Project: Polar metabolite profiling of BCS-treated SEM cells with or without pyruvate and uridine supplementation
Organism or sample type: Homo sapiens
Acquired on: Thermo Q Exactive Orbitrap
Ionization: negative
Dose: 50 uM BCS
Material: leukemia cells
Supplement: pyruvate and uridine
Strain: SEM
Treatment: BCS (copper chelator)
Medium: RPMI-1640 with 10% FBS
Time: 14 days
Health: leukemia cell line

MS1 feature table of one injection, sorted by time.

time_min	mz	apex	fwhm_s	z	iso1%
8.11	395.065	7.6e4	15	-	-
8.11	200.020	7.6e4	9	-	-
8.11	118.014	7.5e4	50	-	-
8.11	103.040	5.9e4	9	-	-
8.11	474.986	5.3e4	15	-	-
8.13	315.033	1.3e5	15	-	-
8.13	87.009	8.9e5	8	-	-
8.13	112.988	8.1e5	6	-	-
8.13	167.021	4.0e5	9	-	-
8.13	195.051	3.9e5	11	-	-
8.13	291.053	3.8e5	6	1	8
8.13	195.811	3.7e5	29	-	-
8.13	163.031	3.4e5	8	-	-
8.13	373.062	3.2e5	16	-	-
8.13	367.069	2.5e5	7	-	-
8.13	199.805	2.4e5	27	-	-
8.13	377.034	1.7e5	15	-	-
8.13	227.008	1.5e5	9	-	-
8.13	230.067	1.4e5	18	-	-
8.13	395.044	1.4e5	8	-	-
8.13	160.842	1.3e5	17	-	-
8.13	226.987	1.0e5	8	-	-
8.13	189.021	9.2e4	17	-	-
8.13	359.048	8.8e4	8	-	-
8.13	350.017	7.7e4	9	-	-
8.13	365.013	6.8e4	8	-	-
8.13	290.056	6.8e4	9	-	-
8.13	231.051	6.7e4	9	-	-
8.16	349.039	5.9e5	9	-	-
8.16	197.808	5.0e5	18	-	-
8.16	163.017	3.8e5	6	-	-
8.16	353.036	2.1e5	12	-	-
8.16	135.945	1.8e5	68	-	-
8.16	201.052	1.5e5	9	-	-
8.16	105.008	1.4e5	12	-	-
8.16	162.839	9.9e4	14	-	-
8.16	103.007	9.7e4	8	-	-
8.16	199.134	9.5e4	35	-	-
8.16	274.054	7.5e4	9	-	-
8.16	144.111	7.5e4	8	-	-
8.16	394.009	7.3e4	15	-	-
8.16	257.041	6.7e4	9	-	-
8.16	112.999	6.0e4	6	-	-
8.16	334.880	5.8e4	8	-	-
8.16	269.014	5.6e4	6	-	-
8.18	364.991	3.8e5	5	-	-
8.18	369.013	3.8e5	9	-	-
8.18	446.990	1.7e5	9	-	-
8.18	335.001	8.5e4	10	-	-
8.18	336.062	1.0e6	9	-	-
8.18	211.001	6.4e5	9	-	-
8.18	104.007	4.9e5	12	-	-
8.18	173.082	1.6e5	15	-	-
8.18	418.995	1.1e5	7	-	-
8.18	366.056	8.9e4	13	-	-
8.18	374.113	8.1e4	11	-	-
8.18	102.976	7.5e4	8	-	-
8.18	371.029	6.8e4	6	-	-
8.18	351.055	6.5e4	9	-	-
8.21	339.075	5.2e5	6	1	8
8.21	263.058	4.1e5	7	1	5
8.21	135.024	3.2e5	6	-	-
8.21	299.062	2.5e5	9	-	-
8.21	341.018	2.5e5	7	1	24
8.21	329.073	2.3e5	6	-	-
8.21	134.988	2.2e5	9	-	-
8.21	376.050	1.8e5	22	-	-
8.21	338.078	1.2e5	7	-	-
8.21	293.068	1.0e5	7	-	-
8.21	226.018	9.2e4	26	-	-
8.21	466.988	6.5e4	6	-	-
8.21	350.976	5.7e4	4	-	-
8.23	308.067	9.6e5	7	-	-
8.23	380.986	3.2e5	12	-	-
8.23	87.009	1.3e6	6	-	-
8.23	71.014	5.3e5	7	-	-
8.23	313.023	1.6e5	6	-	-
8.23	405.007	8.4e4	13	-	-
8.23	325.059	6.8e4	6	-	-
8.23	556.006	6.0e4	10	-	-
8.25	431.057	7.0e4	7	-	-
8.26	75.009	1.1e6	6	-	-
8.26	365.054	4.7e5	23	-	-
8.26	357.068	3.6e5	7	-	-
8.26	343.052	2.5e5	8	-	-
8.26	239.003	2.4e5	7	-	-
8.26	271.067	2.2e5	6	-	-
8.26	383.065	2.1e5	22	-	-
8.26	354.068	1.5e5	5	-	-
8.26	563.042	1.4e5	5	1	13
8.26	101.005	1.3e5	7	-	-
8.26	229.958	1.3e5	6	-	-
8.26	211.986	1.3e5	9	-	-
8.26	207.015	1.3e5	13	-	-
8.26	243.009	1.1e5	12	-	-
8.26	512.041	9.8e4	7	-	-
8.26	437.071	8.8e4	12	-	-
8.26	192.988	8.1e4	9	-	-
8.26	130.999	7.2e4	6	-	-
8.26	249.043	7.0e4	4	-	-
